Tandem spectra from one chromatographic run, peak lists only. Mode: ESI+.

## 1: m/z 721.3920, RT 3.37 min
strong	721.3921
medium	718.9066; 718.3813; 710.4000; 710.8977; 89.0595; 719.3881; 133.0884; 719.4276
weak	239.1529; 561.2996; 719.8811; 471.2973; 558.3284; 709.7452; 711.3973; 389.1918; 489.1621; 457.6951; 351.2144; 405.1848; 195.1256; 407.1945; 459.6893; 221.1360; 547.3115; 665.9861; 331.1622; 703.1379; 393.2173; 397.4825; 710.3365; 531.3239; 607.3484; 393.1850; 437.2367

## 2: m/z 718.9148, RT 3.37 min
strong	133.0881; 710.3948; 89.0607
medium	181.0490; 711.3986; 337.1079; 189.0419; 710.8875; 716.9376; 239.1553; 177.1109; 243.1181; 696.3536; 133.0726; 154.0017; 445.5052; 707.9172; 331.1487; 699.2887; 131.0682; 380.1950; 708.9404; 474.0812; 507.2702; 90.0635; 269.1422; 379.2077; 531.2119; 708.4374; 717.2448; 344.1934; 134.0386; 90.0477; 265.0844; 393.2038; 419.2115

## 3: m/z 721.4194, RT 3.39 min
strong	133.0849; 89.0599; 719.4158
medium	718.8885; 177.1079; 718.3855; 405.1866; 379.2022; 499.2282; 646.3713; 719.9001; 87.0425; 321.1185; 410.2731; 501.2138; 719.3410; 221.1401; 482.2638; 710.9167; 527.3025; 608.2139; 710.4377; 633.3431; 470.2547; 498.0612; 409.2199; 95.0504; 137.8588; 392.9471; 639.3906; 360.1241; 507.2802; 189.0489; 316.1603; 493.2602; 624.8796

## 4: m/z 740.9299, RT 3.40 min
strong	740.9196
medium	732.4190; 89.0596; 87.0478; 177.1135; 738.9724; 221.1369; 453.2397; 426.2211; 133.0862; 732.9115; 365.1599; 547.5969; 402.1208; 337.0982; 341.2110; 338.1927; 131.0727; 568.3627; 493.6763; 442.1183; 106.0393; 447.7689; 452.0655; 652.3463; 371.2000; 329.2222; 195.0834; 422.0838; 432.3910; 276.1471; 481.2761; 526.2933; 533.1293; 613.8480; 737.4098

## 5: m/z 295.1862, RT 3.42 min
strong	295.1847
medium	157.0990
weak	99.0797; 279.1367; 149.1283; 211.0982; 152.0685; 143.0871; 184.0618; 257.8405; 260.1287; 265.1034; 127.0758; 123.1145; 145.0437; 167.0385; 236.1388; 280.2084; 136.9301; 251.0594; 83.0520; 113.0611; 125.0598; 259.1713; 268.1257; 79.0529; 243.1431; 165.0759; 167.0690; 167.1383; 279.2315; 119.0877; 141.0950; 149.0983; 174.0573; 190.1149

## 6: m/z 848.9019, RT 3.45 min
strong	173.0931
medium	808.0018; 762.8641; 763.3770; 365.1249; 417.1797; 641.2116; 829.3145
weak	533.2006; 205.9267; 219.0228; 247.1698; 317.1211; 501.1709; 539.1264; 580.1778; 311.0461; 537.2437; 845.2958; 847.2797; 649.3854; 795.1238; 87.1055; 272.1682; 143.0040; 184.0171; 484.2502; 532.1836; 726.2884; 183.7770; 229.1460; 336.2509; 347.0744; 664.7205; 848.8987; 274.1463

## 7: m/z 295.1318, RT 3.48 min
strong	237.0886
medium	225.0907; 181.1033; 151.1103; 209.0954; 191.0877; 196.0817; 91.0608; 190.0790; 293.1957; 277.1266; 277.1559; 149.1024; 181.0509; 238.0930; 277.1796; 184.0548; 205.1299; 239.1775; 153.0676; 197.0059; 201.0708
weak	177.0975; 264.0816; 99.0436; 137.0946; 195.1000; 219.0825; 121.0999; 206.0682; 285.1261; 129.0757; 260.1288; 266.0103; 141.0223; 251.0487

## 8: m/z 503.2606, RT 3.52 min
strong	503.2589
weak	441.1559; 337.1136; 431.2487; 458.7003; 501.2393; 156.1074; 184.0741; 417.6847; 297.1831; 501.1872; 192.0995; 359.1791; 414.1889; 146.0821; 191.0679; 278.0836; 316.1011; 368.9824; 492.0782; 247.0983; 421.9817; 138.0670; 183.0670; 204.0836; 351.2224; 382.1086; 452.1984; 483.2958; 212.0256; 349.1162; 390.1692; 436.1611; 469.2134; 253.1209; 265.1108

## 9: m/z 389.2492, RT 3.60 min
strong	389.2499
weak	111.0810; 277.0838; 358.1286; 188.1017; 191.0757; 227.0673; 142.0209; 369.1348; 197.0080; 387.2414; 327.1113; 215.0126; 265.0552; 325.0858; 333.1773; 338.1036; 288.7201; 151.0828; 169.0843; 322.0787; 325.1258; 346.6999; 359.1450; 89.0619; 203.0672; 335.2147; 206.0950; 279.1365; 123.0444; 177.0602; 215.0758; 221.1480; 272.0982; 320.1444; 387.1711

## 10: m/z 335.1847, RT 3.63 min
strong	335.1827
medium	149.0598
weak	333.1617; 260.0948; 119.0824; 150.0655; 99.1202; 162.9611; 143.0827; 197.0018; 183.0999; 316.1076; 279.1235; 181.0918; 115.9654; 241.0577; 81.0338; 210.2136; 107.0505; 157.1026; 162.0626; 165.0882; 213.0453; 319.3011; 127.0733; 178.9976; 188.1276; 295.1396; 85.0671; 273.7705; 306.1272; 189.0210; 285.0671; 125.0916

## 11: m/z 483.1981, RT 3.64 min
strong	483.1988
weak	481.2307; 481.2549; 301.0709; 441.1537; 173.0823; 225.0717; 299.7798; 107.0384; 195.0969; 283.1729; 422.1680; 271.0578; 133.0825; 288.0507; 407.0506; 188.1507; 231.0564; 467.1830; 268.0256; 327.2003; 151.0640; 286.1270; 474.7104; 481.1598; 201.1632; 331.0524; 197.1338; 234.1159; 265.1011; 339.1179; 211.0256; 249.0255; 391.1389; 392.1284; 401.1282

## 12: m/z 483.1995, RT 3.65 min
strong	483.1977
medium	481.1732; 480.2617
weak	481.2620; 109.0998; 481.2869; 245.1563; 243.1353; 121.0676; 165.0927; 283.1827; 282.8950; 137.0980; 262.1039; 187.0839; 337.9227; 224.1090; 310.1057; 442.1552; 241.1300; 284.0907; 274.1877; 119.0855; 137.0561; 168.9325; 380.0716; 241.0627; 315.0356; 407.1938; 441.1605; 211.0235; 356.1100; 405.4139; 175.1115; 178.0779; 259.1749

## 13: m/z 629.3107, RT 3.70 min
strong	297.1483; 279.1376
medium	280.1415; 298.1515; 223.0742; 199.0770; 211.0716; 237.0934
weak	209.0787; 251.1018; 225.0871; 561.1632; 250.0986; 197.0619; 261.1216; 627.3481; 184.0742; 213.0931; 183.0715; 559.3524; 149.0592; 219.0843; 161.0960; 468.6567; 205.1597; 249.1141; 238.0901; 337.1048

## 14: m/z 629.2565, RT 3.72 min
strong	629.2642
weak	297.1480; 280.1355; 323.1112; 283.1754; 567.2549; 170.0655; 333.0849; 627.2185; 211.0717; 603.1522; 203.0510; 225.0937; 337.1019; 486.2006; 173.0831; 186.1050; 369.1454; 167.0755; 197.0202; 307.1629; 85.0722; 127.0442; 191.1057; 209.0814; 255.1639; 381.0953; 627.3042; 452.9534; 550.0615; 229.1149; 399.0610; 427.1496; 185.0963; 537.6130; 165.0402

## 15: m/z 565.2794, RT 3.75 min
strong	337.1040
medium	338.1066; 251.1619
weak	563.3583; 249.1433; 335.1865; 563.2827

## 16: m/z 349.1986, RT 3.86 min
strong	349.1979
medium	107.0478; 149.0568; 282.0562; 205.1297; 347.1767; 218.1071; 267.1229; 83.0862; 133.0822; 210.0129; 231.0832
weak	151.0977; 334.2978; 154.9387; 165.9711; 181.0533; 249.1500; 283.0539; 291.0477; 105.0349; 331.1095; 333.2799; 85.1011; 209.0960; 341.3453; 277.2147; 305.9352; 189.0827; 300.0906; 150.0555; 159.0584; 113.0606; 145.0997; 215.0205; 265.0981

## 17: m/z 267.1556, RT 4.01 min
strong	267.1557
medium	155.1065
weak	209.1147; 179.0050; 250.1422; 125.0948; 246.9922; 165.1299; 213.1607; 165.0934; 241.1586; 77.0207; 109.0993; 237.2113; 254.0135; 119.0122; 195.1470; 231.0915; 188.0853; 236.0951; 83.0878; 220.9057; 125.0288; 231.1487; 153.0939; 259.1406; 249.1372

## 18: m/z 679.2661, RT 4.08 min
strong	365.1358
medium	337.1044; 366.1416
weak	338.1120

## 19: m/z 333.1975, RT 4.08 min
strong	149.0591
medium	150.0626
weak	105.0318; 333.1987

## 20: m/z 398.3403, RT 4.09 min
strong	398.3409
medium	175.0393
weak	245.1197; 246.1185; 146.1579; 378.9925; 123.0428; 175.1136; 363.1812; 263.0610; 160.1197; 245.1508; 299.1539; 305.2010; 165.0508; 181.0524; 375.0872; 95.0877; 99.0424; 287.1656; 150.0583; 265.1491; 205.0429; 244.1148; 249.1817; 280.1483; 371.1267; 374.8686; 149.0598; 151.0757; 195.0284; 255.0456; 383.1514; 81.0688; 153.0942; 176.0454

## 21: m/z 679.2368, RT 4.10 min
strong	365.1368
medium	337.1051; 366.1418; 338.1095
weak	365.1884

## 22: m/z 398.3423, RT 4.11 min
strong	398.3418
medium	175.0416
weak	396.2139; 382.1385; 389.0003; 165.0544; 215.0296; 245.1186; 272.1096; 179.0130; 359.9924; 245.1442; 235.1235; 396.3242; 368.2009; 119.0428; 276.0437; 316.9498; 149.0590; 354.9202; 135.0772; 191.1036; 205.0396; 378.2736; 99.0483; 155.1082; 173.1352; 230.9678; 235.1093; 317.8794; 359.2169; 250.0879; 300.0867; 322.1738; 212.1046; 340.3129

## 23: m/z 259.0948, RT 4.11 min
strong	259.0915
medium	125.0446; 202.0780
weak	199.1648; 239.1889; 239.1643; 203.0547; 167.1436; 225.0234; 172.0496; 213.9697; 240.8555; 177.9590; 241.1583; 215.0229

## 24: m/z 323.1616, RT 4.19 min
strong	323.1622
medium	107.0493
weak	108.0552; 189.0778; 269.0877; 321.1690; 282.1184; 190.0747; 305.1169; 171.0687; 153.0864; 181.0732; 213.7612; 222.9326; 305.1884; 89.0423; 154.9996; 167.0094; 228.0607; 275.1074; 237.0647; 285.1858; 151.1517; 170.0685; 197.0139; 209.1197; 223.1203; 163.1128; 188.0457; 211.0366; 224.0580; 307.1921; 105.0436; 175.0778; 189.1288; 193.1099

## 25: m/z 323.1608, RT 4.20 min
strong	323.1614
medium	107.0489
weak	153.0896; 180.0800; 170.0658; 183.1197; 321.1986; 268.0929; 111.1460; 268.8775; 147.1143; 155.1023; 277.1462; 224.0957; 172.0624; 255.7350; 133.0609; 319.1546; 174.0652; 180.0505; 200.0778; 151.0781; 191.0199; 190.0685; 267.0907; 285.1042; 111.0794; 243.0562; 107.0871; 269.0716; 177.0184; 218.9135; 225.0389; 289.1793; 307.1371; 136.9962

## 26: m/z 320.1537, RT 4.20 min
strong	107.0486
medium	188.0778; 283.1699; 267.0891; 179.0723; 249.0799; 170.0650; 189.1302; 251.0897; 284.1740
weak	231.0684; 133.0628; 233.0805; 223.0894; 269.1049; 108.0490; 263.0948

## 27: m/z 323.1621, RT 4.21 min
strong	323.1650
medium	151.0708; 250.1499
weak	155.0399; 190.0774; 321.1640; 234.0872; 290.1756; 310.1345; 107.0827; 251.0917; 151.0290; 233.0851; 79.0529; 179.1376; 201.1984; 141.0098; 264.1554; 147.1199; 180.0755; 162.0241; 107.0518; 261.0544; 321.1924; 95.0498; 136.0066; 167.1103; 125.0588; 196.1234; 177.1270; 189.0577; 209.0823; 164.0467; 194.0117; 321.2209; 250.0673

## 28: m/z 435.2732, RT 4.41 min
strong	435.2696
medium	433.2542
weak	409.9955; 150.1311; 95.0868; 177.0825; 154.0554; 381.3088; 211.1031; 431.2654; 169.0636; 214.0862; 317.2240; 333.2055; 365.0563; 133.0856; 220.1070; 299.1300; 281.0594; 293.1732; 149.0888; 214.1180; 229.1513; 154.9357; 191.0437; 209.0799; 316.1488; 336.1001; 174.0602; 263.2005; 289.1437; 355.1968; 408.9666; 145.0903; 337.1112; 373.3033

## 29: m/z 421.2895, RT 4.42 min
strong	421.2922; 419.2420
medium	419.2793; 227.1181; 365.1303; 175.1509; 312.9851; 361.1956; 293.1297; 304.2007; 81.0683
weak	182.0872; 268.1462; 324.9229; 202.1312; 191.0659; 209.1556; 155.1114; 197.0635; 253.0307; 371.1237; 99.0452; 133.1052; 155.0640; 294.0405; 355.1920; 249.1067; 265.1770; 107.0876; 193.1163; 301.1732; 360.0993; 404.2856; 97.0587; 152.1163; 222.9651

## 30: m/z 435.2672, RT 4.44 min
strong	435.2683
medium	433.2584; 234.1035
weak	193.1257; 316.0508; 147.1082; 277.1506; 319.1914; 346.9275; 249.1455; 227.0086; 219.0548; 326.0741; 361.1576; 395.7908; 277.1900; 416.2481; 349.1007; 237.1454; 344.9653; 375.2228; 105.0315; 318.1935; 337.1068; 421.2683; 85.1037; 99.0435; 223.0989; 307.8561; 351.2026; 418.0947; 136.0921; 179.0700; 334.1603; 334.3835; 340.9504

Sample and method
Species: Homo sapiens
Instrument: maXis
Material: feces
Study: Danone fermentation study
